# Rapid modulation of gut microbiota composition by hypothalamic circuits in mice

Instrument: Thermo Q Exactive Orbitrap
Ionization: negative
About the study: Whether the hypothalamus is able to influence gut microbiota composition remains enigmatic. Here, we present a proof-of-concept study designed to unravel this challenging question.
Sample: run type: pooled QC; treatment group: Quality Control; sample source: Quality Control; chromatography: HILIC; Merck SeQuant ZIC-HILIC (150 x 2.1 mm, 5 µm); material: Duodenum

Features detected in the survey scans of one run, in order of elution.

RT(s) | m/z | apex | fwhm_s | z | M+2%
1723 | 173.0575 | 2.6e4 | 67 | - | -
1726 | 166.8617 | 3.8e4 | 58 | - | -
1730 | 61.9901 | 7.4e4 | 16 | - | -
1733 | 222.9031 | 3.5e4 | 41 | - | -
1733 | 172.0987 | 3.4e4 | 55 | - | -
1733 | 255.2329 | 2.5e4 | 35 | - | -
1736 | 132.8691 | 6.3e5 | 93 | - | -
1736 | 91.0277 | 2.2e5 | 35 | - | -
1736 | 63.9925 | 1.1e5 | 273 | - | -
1736 | 92.0107 | 5.0e4 | 16 | - | -
1736 | 153.8697 | 2.0e4 | 35 | - | -
1739 | 165.9071 | 4.4e4 | 61 | - | -
1739 | 94.9726 | 3.6e4 | 29 | - | -
1739 | 253.8349 | 2.9e4 | 84 | - | -
1739 | 450.2862 | 2.9e4 | 67 | - | -
1739 | 124.0416 | 2.8e4 | 41 | - | -
1739 | 226.0652 | 2.8e4 | 54 | - | -
1739 | 127.0050 | 2.5e4 | 58 | - | -
1742 | 423.2751 | 4.9e4 | 48 | - | -
1742 | 121.9526 | 2.8e4 | 51 | - | -
1742 | 144.0466 | 2.3e4 | 64 | - | -
1746 | 90.9813 | 2.3e5 | 39 | - | -
1746 | 183.0010 | 9.8e4 | 19 | - | -
1746 | 325.2385 | 3.5e4 | 122 | - | -
1746 | 182.9663 | 3.0e4 | 42 | - | -
1749 | 182.9817 | 3.5e5 | 77 | - | -
1749 | 187.8734 | 2.6e4 | 38 | - | -
1752 | 90.9803 | 1.1e5 | 39 | - | -
1752 | 91.9909 | 6.1e4 | 51 | - | -
1752 | 119.9501 | 4.2e4 | 71 | - | -
1752 | 100.0048 | 4.2e4 | 55 | - | -
1752 | 247.9887 | 2.5e4 | 97 | - | -
1755 | 194.9896 | 2.7e4 | 19 | - | -
1755 | 154.0005 | 2.5e4 | 26 | - | -
1758 | 182.9979 | 2.9e5 | 87 | - | -
1758 | 396.1461 | 3.5e4 | 54 | - | -
1758 | 201.9842 | 3.4e4 | 23 | - | -
1758 | 162.0571 | 3.4e4 | 52 | - | -
1758 | 125.0256 | 2.7e4 | 45 | - | -
1762 | 183.0052 | 1.3e5 | 29 | - | -
1762 | 94.0121 | 3.5e4 | 45 | - | -
1762 | 164.9950 | 3.0e4 | 93 | - | -
1762 | 185.0573 | 2.9e4 | 32 | - | -
1762 | 338.8129 | 2.8e4 | 29 | - | -
1762 | 169.0630 | 2.5e4 | 64 | - | -
1765 | 94.9259 | 3.9e5 | 122 | - | -
1765 | 146.9609 | 7.4e4 | 71 | - | -
1765 | 84.9912 | 7.4e4 | 116 | - | -
1765 | 140.0114 | 5.4e4 | 167 | - | -
1765 | 137.0004 | 4.9e4 | 48 | - | -
1765 | 92.0351 | 3.6e4 | 29 | - | -
1768 | 182.9820 | 4.0e5 | 84 | - | -
1768 | 72.9932 | 7.8e4 | 254 | - | -
1771 | 132.8691 | 6.0e5 | 52 | - | -
1771 | 166.0268 | 2.8e4 | 36 | - | -
1771 | 200.0322 | 2.7e4 | 23 | - | -
1775 | 295.8201 | 2.2e4 | 45 | - | -
1778 | 66.0097 | 3.4e5 | 58 | - | -
1778 | 183.0052 | 1.2e5 | 71 | - | -
1778 | 182.9241 | 7.7e4 | 39 | - | -
1778 | 183.0576 | 4.8e4 | 74 | - | -
1778 | 147.9713 | 3.6e4 | 55 | - | -
1778 | 304.2361 | 3.5e4 | 29 | - | -
1778 | 295.2277 | 2.7e4 | 42 | - | -
1778 | 365.8323 | 2.5e4 | 45 | - | -
1778 | 177.9139 | 2.5e4 | 23 | - | -
1778 | 91.0237 | 2.4e4 | 48 | - | -
1781 | 91.0283 | 1.7e5 | 29 | - | -
1781 | 192.0344 | 4.0e4 | 189 | - | -
1781 | 101.9819 | 2.7e4 | 74 | - | -
1781 | 130.0885 | 2.7e4 | 16 | - | -
1784 | 126.9303 | 5.4e4 | 178 | - | -
1788 | 90.0103 | 2.3e4 | 26 | - | -
1788 | 82.0301 | 2.3e4 | 81 | - | -
1788 | 307.8729 | 2.2e4 | 19 | - | -
1791 | 83.0255 | 3.5e5 | 138 | - | -
1791 | 121.9525 | 2.5e4 | 45 | - | -
1791 | 193.0876 | 2.4e4 | 32 | - | -
1794 | 92.9287 | 7.4e5 | 138 | - | -
1794 | 146.9741 | 5.8e4 | 19 | - | -
1794 | 122.0372 | 1.8e4 | 39 | - | -
1797 | 228.9851 | 2.1e5 | 65 | - | -
1797 | 91.0277 | 1.9e5 | 103 | - | -
1797 | 136.0356 | 3.3e4 | 58 | - | -
1797 | 120.0216 | 3.1e4 | 81 | - | -
1797 | 99.0095 | 2.9e4 | 126 | - | -
1797 | 115.9220 | 2.9e4 | 39 | - | -
1797 | 157.8728 | 2.9e4 | 42 | - | -
1797 | 94.0166 | 2.8e4 | 29 | - | -
1797 | 424.1772 | 2.7e4 | 42 | - | -
1797 | 183.0185 | 2.6e4 | 45 | - | -
1797 | 350.1256 | 2.6e4 | 52 | - | -
1797 | 205.0371 | 2.2e4 | 26 | - | -
1800 | 140.0114 | 6.7e4 | 162 | - | -
1800 | 159.0786 | 2.9e4 | 45 | - | -
1800 | 104.0363 | 2.5e4 | 35 | - | -
1800 | 200.0322 | 2.1e4 | 16 | - | -
1800 | 177.0423 | 2.0e4 | 16 | - | -
1804 | 91.0106 | 8.9e4 | 110 | - | -
1804 | 182.9221 | 7.3e4 | 65 | - | -
1804 | 227.0932 | 2.4e4 | 26 | - | -
1807 | 82.9724 | 4.7e5 | 260 | - | -
1807 | 137.0002 | 3.9e4 | 22 | - | -
1807 | 180.9245 | 2.5e4 | 61 | - | -
1807 | 187.0622 | 2.2e4 | 29 | - | -
1810 | 132.8691 | 6.3e5 | 52 | - | -
1810 | 293.1774 | 4.4e4 | 87 | - | -
1810 | 149.9891 | 3.9e4 | 36 | - | -
1810 | 167.0473 | 3.3e4 | 123 | - | -
1810 | 199.0380 | 2.7e4 | 32 | - | -
1810 | 123.9356 | 2.7e4 | 32 | - | -
1810 | 185.0229 | 2.5e4 | 29 | - | -
1810 | 256.8216 | 2.3e4 | 45 | - | -
1810 | 213.9114 | 2.3e4 | 23 | - | -
1810 | 450.2860 | 2.2e4 | 32 | - | -
1810 | 126.9817 | 1.7e4 | 45 | - | -
1813 | 66.0097 | 3.8e5 | 35 | - | -
1813 | 183.0005 | 1.1e5 | 61 | - | -
1813 | 138.0320 | 1.0e5 | 90 | - | -
1813 | 229.0097 | 8.8e4 | 107 | - | -
1813 | 182.9731 | 5.0e4 | 87 | - | -
1813 | 215.0331 | 3.6e4 | 97 | - | -
1813 | 280.8541 | 2.8e4 | 39 | - | -
1813 | 175.0620 | 2.3e4 | 42 | - | -
1813 | 213.9381 | 2.3e4 | 39 | - | -
1817 | 210.8432 | 3.4e4 | 100 | - | -
1817 | 134.9770 | 3.3e4 | 197 | - | -
1817 | 211.0364 | 2.6e4 | 61 | - | -
1817 | 127.0050 | 2.3e4 | 19 | - | -
1817 | 146.9478 | 2.2e4 | 20 | - | -
1817 | 266.1505 | 1.8e4 | 23 | - | -
1820 | 219.0148 | 3.5e4 | 161 | - | -
1820 | 201.9977 | 3.2e4 | 71 | - | -
1820 | 175.0034 | 1.9e4 | 71 | - | -
1820 | 187.1091 | 1.8e4 | 36 | - | -
1823 | 204.9740 | 3.1e4 | 42 | - | -
1823 | 158.9921 | 2.9e4 | 77 | - | -
1823 | 68.0142 | 2.9e4 | 136 | - | -
1823 | 120.9292 | 2.8e4 | 84 | - | -
1823 | 81.9786 | 2.4e4 | 29 | - | -
1826 | 112.9911 | 7.3e4 | 58 | - | -
1826 | 90.0103 | 1.8e4 | 29 | - | -
1830 | 66.0097 | 3.7e5 | 16 | - | -
1830 | 90.9813 | 1.5e5 | 65 | - | -
1830 | 150.0019 | 4.1e4 | 23 | - | -
1830 | 112.8973 | 3.4e4 | 68 | - | -
1830 | 177.0424 | 2.5e4 | 29 | - | -
1830 | 109.0169 | 2.3e4 | 39 | - | -
1833 | 91.0162 | 4.3e4 | 52 | - | -
1833 | 157.0518 | 2.8e4 | 23 | - | -
1833 | 167.0110 | 2.7e4 | 52 | - | -
1833 | 236.0053 | 2.7e4 | 36 | - | -
1833 | 208.8455 | 2.6e4 | 87 | - | -
1833 | 182.9599 | 2.5e4 | 77 | - | -
1833 | 164.0113 | 2.2e4 | 61 | - | -
1833 | 298.1564 | 1.9e4 | 26 | - | -
1836 | 83.0255 | 4.0e5 | 39 | - | -
1836 | 200.9320 | 3.6e4 | 107 | - | -
1836 | 142.9250 | 3.1e4 | 107 | - | -
1836 | 87.0035 | 2.2e4 | 23 | - | -
1836 | 112.9555 | 1.9e4 | 55 | - | -
1836 | 165.0567 | 1.8e4 | 26 | - | -
1839 | 92.9287 | 7.5e5 | 29 | - | -
1839 | 190.0267 | 2.2e4 | 45 | - | -
1842 | 66.0097 | 3.7e5 | 23 | - | -
1842 | 170.0472 | 2.1e4 | 26 | - | -
1842 | 98.9677 | 1.9e4 | 29 | - | -
1846 | 82.9723 | 4.9e5 | 39 | - | -
1846 | 183.0051 | 1.2e5 | 16 | - | -
1846 | 179.0574 | 3.3e4 | 58 | - | -
1846 | 156.0675 | 2.5e4 | 65 | - | -
1846 | 173.0575 | 2.5e4 | 74 | - | -
1846 | 327.0946 | 1.9e4 | 16 | - | -
1849 | 94.9258 | 5.2e5 | 77 | - | -
1849 | 182.9975 | 3.2e5 | 185 | - | -
1849 | 137.0004 | 5.9e4 | 48 | - | -
1849 | 229.0884 | 3.6e4 | 58 | - | -
1849 | 228.9034 | 3.5e4 | 32 | - | -
1849 | 192.0674 | 3.3e4 | 39 | - | -
1849 | 332.9159 | 3.1e4 | 68 | - | -
1849 | 189.0780 | 2.6e4 | 55 | - | -
1852 | 152.8848 | 1.2e5 | 190 | - | -
1852 | 195.9769 | 3.5e4 | 139 | - | -
1852 | 219.9690 | 2.7e4 | 29 | - | -
1855 | 136.0356 | 2.3e4 | 39 | - | -
1859 | 93.0091 | 7.1e5 | 13 | 1 | -
1859 | 182.9816 | 3.9e5 | 91 | - | -
1859 | 251.8384 | 3.3e4 | 145 | - | -
1862 | 66.0097 | 4.5e5 | 58 | - | -
1862 | 133.9930 | 3.1e4 | 45 | - | -
1862 | 128.9305 | 2.3e4 | 45 | - | -
1862 | 143.0361 | 1.9e4 | 16 | - | -
1862 | 69.9990 | 1.6e4 | 13 | - | -
1865 | 149.9892 | 4.1e4 | 48 | - | -
1868 | 140.9873 | 7.7e4 | 101 | - | -
1868 | 137.0003 | 6.9e4 | 23 | - | -
1868 | 289.0677 | 2.7e4 | 107 | - | -
1868 | 222.8962 | 2.7e4 | 29 | - | -
1868 | 172.0986 | 2.6e4 | 32 | - | -
1868 | 180.0343 | 2.2e4 | 39 | - | -
